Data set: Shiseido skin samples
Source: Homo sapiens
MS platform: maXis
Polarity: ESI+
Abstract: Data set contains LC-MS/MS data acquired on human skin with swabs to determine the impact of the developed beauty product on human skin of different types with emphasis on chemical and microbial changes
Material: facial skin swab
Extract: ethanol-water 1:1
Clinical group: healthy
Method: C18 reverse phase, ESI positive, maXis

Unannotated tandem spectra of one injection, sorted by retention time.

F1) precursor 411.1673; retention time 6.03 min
{"x": [98.977,112.072,175.099,194.080,225.141,239.127,241.145,243.057,243.169,255.095,261.128,261.165,263.079,287.192,288.196,296.079,305.196,329.199,329.226,331.218,365.139,371.207,376.222,381.660,390.865,401.155,409.286,411.173],
 "h": [136,202,110,168,142,149,139,113,109,136,115,112,158,136,115,146,251,136,162,127,139,107,138,149,178,139,127,1000]}

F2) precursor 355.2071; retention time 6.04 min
{"x": [89.059,99.119,107.071,124.986,167.996,245.062,254.055,266.282,267.153,272.885,273.213,275.260,279.122,287.191,288.921,302.099,307.207,308.906,311.195,311.292,317.215,329.221,335.187,337.216,338.187,347.164,350.305,353.205],
 "h": [179,157,1000,100,205,199,165,106,131,199,159,341,98,110,155,257,161,145,261,151,147,139,187,145,173,147,157,133]}

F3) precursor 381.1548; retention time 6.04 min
{"x": [172.056,185.063,209.039,233.116,243.161,259.158,261.166,270.196,277.167,278.842,279.189,283.200,293.185,297.235,299.245,301.200,307.352,319.221,322.308,328.687,329.195,340.187,341.173,350.868,359.247,361.277,369.684,379.293],
 "h": [180,177,229,329,558,202,243,199,337,177,486,312,188,168,180,1000,249,447,232,271,163,202,284,249,224,191,177,177]}

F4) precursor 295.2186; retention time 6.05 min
{"x": [95.085,99.079,107.086,149.131,149.929,180.147,220.213,231.930,233.189,237.116,255.133,255.250,273.132,273.148,277.212,293.223],
 "h": [271,438,378,299,430,239,187,291,378,474,171,195,219,271,1000,347]}

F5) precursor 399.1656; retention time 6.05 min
{"x": [217.140,217.187,223.138,225.148,241.150,242.075,243.166,244.096,255.234,275.187,279.198,281.184,283.192,283.259,285.248,296.305,301.201,311.194,315.059,316.202,317.207,319.219,327.064,337.221,363.144,381.159,382.166,397.295],
 "h": [132,122,147,190,180,101,333,135,101,124,103,101,113,102,149,118,244,263,102,106,116,513,132,158,230,1000,157,102]}

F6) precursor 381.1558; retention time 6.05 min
{"x": [112.063,215.058,225.147,241.106,241.141,241.180,243.168,252.174,255.121,260.151,261.175,279.190,280.183,301.208,302.206,319.212,322.309,326.318,336.321,337.225,342.002,352.289,358.029,361.200,363.141,363.170,379.328,381.160],
 "h": [203,174,127,166,136,137,132,175,130,127,546,170,128,156,143,201,369,192,121,161,143,116,130,168,159,134,146,1000]}

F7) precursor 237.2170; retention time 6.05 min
{"x": [96.107,97.110,123.121,196.114,209.064,219.121,219.224],
 "h": [257,1000,717,903,195,637,761]}

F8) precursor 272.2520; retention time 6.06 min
{"x": [83.085,93.063,95.088,97.098,109.106,110.106,133.098,135.116,143.105,147.063,167.140,185.156,199.165,202.922,206.888,211.213,217.191,219.213,220.221,237.219,239.930,245.113,255.193,255.232,256.231,268.974],
 "h": [276,196,257,175,276,175,157,188,371,119,154,207,146,231,393,141,165,1000,196,753,348,143,183,411,382,106]}

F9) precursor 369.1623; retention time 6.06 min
{"x": [102.053,142.935,177.002,219.216,245.226,249.054,257.106,257.124,272.886,282.092,289.787,291.291,300.099,306.170,313.943,319.187,321.188,323.317,330.944,332.295,335.191,348.976,350.185,353.266,367.142,367.259,367.278,369.167],
 "h": [34,487,90,132,123,64,91,125,60,110,23,93,168,43,84,120,135,136,87,72,161,90,81,86,87,158,124,1000]}

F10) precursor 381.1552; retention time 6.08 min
{"x": [172.942,192.873,208.958,217.876,225.152,241.147,243.160,251.184,261.182,273.165,277.177,283.095,283.153,283.195,295.191,301.201,303.212,308.903,319.211,319.249,322.314,323.218,337.223,340.853,357.219,358.246,364.146,379.154],
 "h": [233,246,219,250,712,705,531,226,291,378,576,364,434,271,288,1000,257,274,993,278,264,434,389,316,264,233,344,236]}

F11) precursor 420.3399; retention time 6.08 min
{"x": [104.071,230.891,259.164,270.064,283.190,283.222,299.919,301.213,313.143,315.150,317.211,318.179,324.840,339.179,340.400,352.896,360.886,370.163,375.687,381.154,383.159,386.160,387.683,390.853,399.175,401.378,418.312,420.344],
 "h": [312,107,64,61,84,50,86,62,62,70,51,167,66,59,53,50,62,72,68,195,71,73,61,90,243,63,50,1000]}

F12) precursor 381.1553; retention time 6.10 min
{"x": [135.081,137.060,183.021,215.004,245.061,259.129,261.172,283.203,285.237,296.225,297.867,301.207,318.086,319.213,321.261,331.223,341.183,355.219,359.274,363.154,364.154,365.159,378.898,379.409],
 "h": [365,365,333,338,306,146,671,301,566,247,119,1000,343,215,315,333,292,251,343,589,343,219,301,91]}

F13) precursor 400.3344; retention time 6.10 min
{"x": [85.032,199.070,218.130,225.081,225.150,234.171,243.090,263.876,266.080,283.195,299.172,301.201,302.228,317.202,319.216,319.283,342.882,343.215,355.202,359.244,378.199,379.898,381.163,382.173,385.234,390.865,398.191,398.302],
 "h": [214,422,178,185,149,165,122,171,235,225,122,686,153,232,376,219,122,123,122,123,123,166,1000,216,125,120,166,190]}

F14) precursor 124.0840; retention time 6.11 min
{"x": [105.936,107.327,124.086],
 "h": [81,91,1000]}

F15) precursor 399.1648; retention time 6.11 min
{"x": [101.095,103.099,135.114,144.095,145.103,151.095,209.224,225.146,241.142,243.163,255.172,260.171,261.171,281.177,292.883,296.290,299.161,301.204,302.204,320.292,341.266,371.210,378.016,381.160,381.303,381.353,382.158,397.286],
 "h": [153,185,173,189,156,293,164,147,147,230,156,153,201,165,201,156,322,586,151,176,155,230,146,1000,174,180,176,173]}

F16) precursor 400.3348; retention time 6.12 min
{"x": [85.028,100.120,121.098,165.091,176.102,213.228,225.045,225.149,249.065,257.064,296.159,296.295,297.849,298.150,301.206,302.201,313.131,318.181,319.209,319.288,323.206,327.890,354.201,381.164,382.163,383.322,398.235,400.340],
 "h": [60,66,55,50,54,50,71,73,50,64,56,62,69,61,112,51,71,70,68,72,66,60,61,190,59,52,59,1000]}

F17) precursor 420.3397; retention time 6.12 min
{"x": [104.070,130.014,136.008,137.131,167.034,257.889,261.087,261.174,304.362,307.154,309.229,319.050,336.217,341.267,341.310,341.381,342.268,361.270,389.167,399.169,401.159,401.311,403.190,403.850,417.788,418.248,418.334,420.346],
 "h": [371,303,292,195,204,156,170,139,238,204,238,224,213,918,187,281,224,159,272,414,323,164,201,309,295,229,210,1000]}

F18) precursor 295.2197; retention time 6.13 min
{"x": [97.100,109.120,123.076,151.830,161.095,175.916,183.066,189.118,193.157,195.031,217.127,236.203,265.079,266.313,266.951,268.154,276.932,277.213,278.269,279.219,283.098,293.202,295.222],
 "h": [349,341,310,71,242,329,242,349,389,302,298,290,107,99,262,333,159,1000,294,317,393,476,313]}

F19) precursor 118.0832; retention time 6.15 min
{"x": [100.025,118.084],
 "h": [119,1000]}

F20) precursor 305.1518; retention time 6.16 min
{"x": [91.116,136.084,161.121,167.112,206.976,214.066,218.120,232.040,241.873,242.091,271.917,303.164],
 "h": [537,1000,773,675,814,187,634,830,146,146,846,708]}

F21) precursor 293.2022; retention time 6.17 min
{"x": [95.083,109.062,116.984,135.117,161.130,203.138,224.879,250.941,251.928,257.142,263.077,273.947,290.877,291.233],
 "h": [644,907,432,610,161,652,398,839,729,466,635,195,229,1000]}

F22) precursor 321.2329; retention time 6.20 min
{"x": [133.079,136.960,150.070,181.047,233.935,272.881,275.145,277.106,281.144,284.189,292.157,299.153,299.898,301.221,303.225,319.180,319.214,319.257],
 "h": [814,690,168,460,885,840,469,823,593,734,1000,522,442,796,460,920,593,504]}

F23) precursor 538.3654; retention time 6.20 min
{"x": [101.061,115.970,133.085,177.115,189.035,216.080,227.132,227.203,228.206,241.219,243.173,253.214,254.881,278.963,284.127,293.184,310.278,323.994,327.185,360.135,376.359,401.253,441.123,453.340,481.208,489.209,521.355,535.329],
 "h": [408,617,515,820,461,417,398,568,539,461,398,359,631,520,393,543,680,437,359,505,583,393,437,393,1000,369,364,359]}

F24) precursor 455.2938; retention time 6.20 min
{"x": [135.077,182.066,189.041,194.910,241.192,247.171,273.095,302.177,319.199,331.224,337.174,339.212,340.760,344.223,357.865,373.223,387.853,392.884,393.233,401.022,409.219,418.657,421.162,423.319,437.049,437.301,437.358,439.283],
 "h": [653,743,710,801,479,397,529,603,504,570,306,801,1000,785,843,678,950,743,537,297,777,206,661,545,347,628,421,702]}

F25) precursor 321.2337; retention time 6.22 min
{"x": [169.121,207.065,241.934,246.112,254.953,279.922,301.061,319.175,319.223,321.236],
 "h": [104,63,83,25,23,85,73,105,43,1000]}

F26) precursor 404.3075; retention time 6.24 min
{"x": [95.087,124.087,138.094,141.017,145.118,150.136,161.133,163.107,177.123,203.176,222.202,268.187,280.191,282.212,300.321,305.108,308.218,310.241,311.136,322.249,348.253,350.845,385.001,387.113,388.015,392.105,402.183,404.313],
 "h": [75,92,126,84,142,84,88,84,84,85,74,105,91,106,112,93,115,79,79,135,119,115,76,87,90,81,119,1000]}

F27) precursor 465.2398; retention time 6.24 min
{"x": [89.059,95.078,109.097,166.086,178.119,185.122,188.086,198.961,202.963,209.053,211.113,235.136,254.875,262.122,265.248,318.157,325.237,331.213,349.371,354.285,355.081,377.870,385.289,386.189,386.309,394.340,417.697,463.257],
 "h": [132,113,150,133,108,121,97,98,107,131,103,126,120,131,204,122,98,117,137,130,347,133,1000,91,226,106,108,271]}

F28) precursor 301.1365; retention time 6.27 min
{"x": [83.087,134.093,152.113,183.170,185.909,239.131,245.217,245.889,257.143,263.246,272.919,275.127,275.152,277.166,281.206,283.172,284.176,293.058,293.159,294.278,299.271,299.305],
 "h": [434,325,453,271,705,335,305,488,99,325,355,438,340,498,424,714,409,222,1000,54,325,315]}

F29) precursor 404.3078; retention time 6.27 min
{"x": [124.118,131.000,158.115,164.095,189.043,205.921,243.089,253.936,280.189,283.082,297.058,323.237,330.848,332.862,336.245,340.284,348.242,369.171,369.217,387.092,392.144,393.176,394.158,402.176],
 "h": [500,783,392,594,392,1000,723,540,993,223,642,446,621,365,831,453,547,507,412,574,466,689,392,304]}

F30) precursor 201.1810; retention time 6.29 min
{"x": [121.105,149.020,164.965,167.003,176.959,182.933,183.181,201.182],
 "h": [449,500,462,538,437,664,538,1000]}

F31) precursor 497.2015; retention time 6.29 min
{"x": [123.114,131.079,173.979,192.939,210.960,210.983,227.125,239.101,251.078,259.115,272.958,275.120,293.124,293.172,301.277,302.137,309.928,321.117,342.106,383.280,387.185,389.859,403.099,464.899,477.924,480.328,482.340,494.787],
 "h": [315,347,327,315,490,518,422,351,319,362,1000,941,514,331,319,430,395,522,331,442,347,498,331,331,351,386,339,378]}

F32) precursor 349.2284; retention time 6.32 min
{"x": [111.082,173.108,179.111,215.904,233.117,245.068,247.075,264.980,266.838,293.095,305.300,312.851,315.187,318.049,320.892,322.176,322.975,327.880,331.300,347.257],
 "h": [783,678,1000,600,669,739,522,522,600,513,548,757,566,226,992,435,574,513,783,426]}

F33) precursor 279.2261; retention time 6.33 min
{"x": [95.062,95.083,147.116,149.025,167.104,177.126,187.146,206.926,214.921,217.192,233.907,243.208,245.217,253.928,263.163,263.224,270.928,277.208],
 "h": [384,211,384,389,487,319,362,287,524,557,460,108,1000,249,357,384,551,330]}

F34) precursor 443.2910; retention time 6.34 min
{"x": [89.064,249.148,253.218,253.269,260.883,277.087,283.173,287.193,298.981,310.251,315.086,328.861,333.093,358.360,362.266,363.308,369.894,383.219,385.157,385.230,385.739,400.195,405.840,417.257,427.312,441.335,441.394,443.294],
 "h": [121,82,79,115,76,87,117,106,72,111,170,134,158,98,96,86,121,94,103,76,86,92,147,82,89,87,130,1000]}

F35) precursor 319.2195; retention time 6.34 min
{"x": [180.964,223.925,235.093,241.932,242.951,266.960,278.254,285.238,291.957,299.895,303.176,308.905,317.206,319.221],
 "h": [131,140,55,111,206,88,32,78,99,219,86,77,68,1000]}

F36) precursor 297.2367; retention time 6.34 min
{"x": [95.085,99.044,107.082,127.108,135.114,137.133,169.124,170.124,181.153,225.992,252.266,252.851,257.142,265.069,271.974,277.212,279.239,281.223,284.749,284.903,292.904,295.217,297.239],
 "h": [748,482,640,266,777,525,626,503,460,223,115,511,540,446,130,360,979,619,187,755,151,633,1000]}

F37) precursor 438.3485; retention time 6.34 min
{"x": [126.088,130.038,161.126,169.983,182.068,241.209,249.167,280.123,329.877,334.371,340.962,350.085,369.369,371.205,378.879,379.289,380.289,383.242,390.012,390.964,401.272,413.196,419.177,419.366,420.179,432.999,434.686,438.355],
 "h": [94,90,83,87,98,129,92,77,99,96,114,76,84,86,84,119,83,84,88,77,93,88,123,81,110,73,84,1000]}

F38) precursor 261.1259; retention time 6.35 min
{"x": [173.839,221.927,228.129,229.911,234.139,241.938,261.128],
 "h": [19,103,85,62,78,105,1000]}

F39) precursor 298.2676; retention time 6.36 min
{"x": [95.085,121.101,149.129,161.132,169.120,169.154,173.041,183.138,184.134,191.185,251.227,255.184,256.152,262.222,280.234,283.151,283.177,285.163],
 "h": [475,587,255,429,357,526,372,801,842,413,740,413,245,255,1000,413,332,174]}

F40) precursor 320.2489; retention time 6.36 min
{"x": [107.084,162.059,167.062,179.099,183.145,184.030,184.094,200.171,205.914,219.213,222.925,224.044,224.892,241.931,244.788,269.070,285.239,298.834,302.696,303.237,303.686,318.261],
 "h": [712,935,554,446,381,288,122,468,533,396,1000,690,633,792,151,403,295,86,432,540,705,597]}

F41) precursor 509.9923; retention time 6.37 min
{"x": [79.061,89.061,119.083,197.235,209.084,231.122,233.147,235.205,253.227,279.130,279.188,303.120,327.208,333.368,362.659,429.330,447.333,452.257,469.963,490.368,491.140,496.399,498.484,507.330,507.499,507.993,508.338,508.389],
 "h": [512,378,406,267,498,313,267,359,378,654,452,332,244,475,369,387,253,235,332,433,378,249,300,359,1000,843,323,447]}

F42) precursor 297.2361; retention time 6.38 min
{"x": [95.103,127.111,147.054,153.125,163.148,169.170,170.161,183.137,230.930,249.068,251.235,252.239,257.066,261.222,273.137,279.231,280.219,289.900,293.901],
 "h": [87,164,137,79,64,166,119,1000,83,139,100,263,89,76,91,582,93,177,124]}

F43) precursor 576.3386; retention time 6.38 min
{"x": [83.088,87.048,125.102,131.072,133.083,171.111,177.107,225.178,253.219,259.124,276.144,305.170,328.159,344.297,410.832,428.691,431.323,446.016,460.897,527.805,543.400,545.355,551.290,559.803,562.138,564.823,573.346,576.344],
 "h": [116,133,109,129,529,120,147,109,467,116,273,113,108,135,113,126,133,115,140,187,135,208,120,135,196,172,190,1000]}

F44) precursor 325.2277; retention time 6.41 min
{"x": [219.050,225.061,237.108,239.160,249.182,251.077,254.871,283.269,285.138,294.890,297.171,298.183,315.177,323.110,323.147,323.258,323.320,325.231],
 "h": [56,61,58,73,91,32,80,44,47,54,43,73,67,76,59,158,116,1000]}

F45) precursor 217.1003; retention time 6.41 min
{"x": [107.079,121.098,149.010,150.135],
 "h": [354,551,1000,583]}

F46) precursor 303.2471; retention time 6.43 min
{"x": [95.084,97.101,109.098,137.018,137.140,139.049,193.191,194.196,211.205,212.231,229.224,240.109,246.923,254.884,285.160,285.241,286.107,286.239,286.262,289.934],
 "h": [225,395,227,126,199,233,191,140,797,140,134,150,91,179,191,1000,77,182,81,189]}

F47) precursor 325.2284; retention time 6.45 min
{"x": [101.098,129.088,149.010,197.839,277.097,307.862,308.903,323.257],
 "h": [315,276,273,63,304,108,185,1000]}

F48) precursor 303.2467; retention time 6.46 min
{"x": [85.105,131.084,151.143,157.100,165.087,166.079,173.133,201.037,211.200,245.225,250.119,256.217,261.000,261.180,262.117,301.171,301.232],
 "h": [837,578,640,564,469,449,483,653,660,218,299,190,449,422,1000,442,680]}

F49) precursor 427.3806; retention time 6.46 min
{"x": [109.099,126.092,133.082,159.071,175.076,203.081,214.927,235.090,272.886,309.224,320.880,324.327,325.062,325.330,326.334,327.218,329.182,338.208,367.276,370.165,375.238,382.266,399.362,409.163,410.858,411.150,425.189,425.274],
 "h": [40,49,68,36,69,42,82,18,49,40,87,1000,29,155,39,23,38,27,52,48,84,36,41,58,48,35,27,47]}

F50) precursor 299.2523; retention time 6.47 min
{"x": [97.064,97.104,109.099,111.081,123.115,133.100,147.122,159.124,163.145,169.125,171.135,193.158,194.170,198.161,208.174,227.185,245.225,247.234,248.884,251.237,255.211,258.165,263.236,264.247,279.238,284.165,297.130,299.253],
 "h": [324,711,331,268,468,271,408,257,327,253,303,384,246,268,299,289,1000,306,366,260,997,324,859,250,310,345,292,563]}

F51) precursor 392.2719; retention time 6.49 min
{"x": [173.129,236.073,263.146,271.085,273.090,278.196,282.187,284.691,285.779,298.122,315.663,325.236,332.701,341.038,353.172,355.024,355.212,375.966,376.019,383.280,390.215,390.303,392.277],
 "h": [80,162,109,37,25,106,116,32,90,142,72,93,114,79,62,198,93,92,47,123,114,85,1000]}
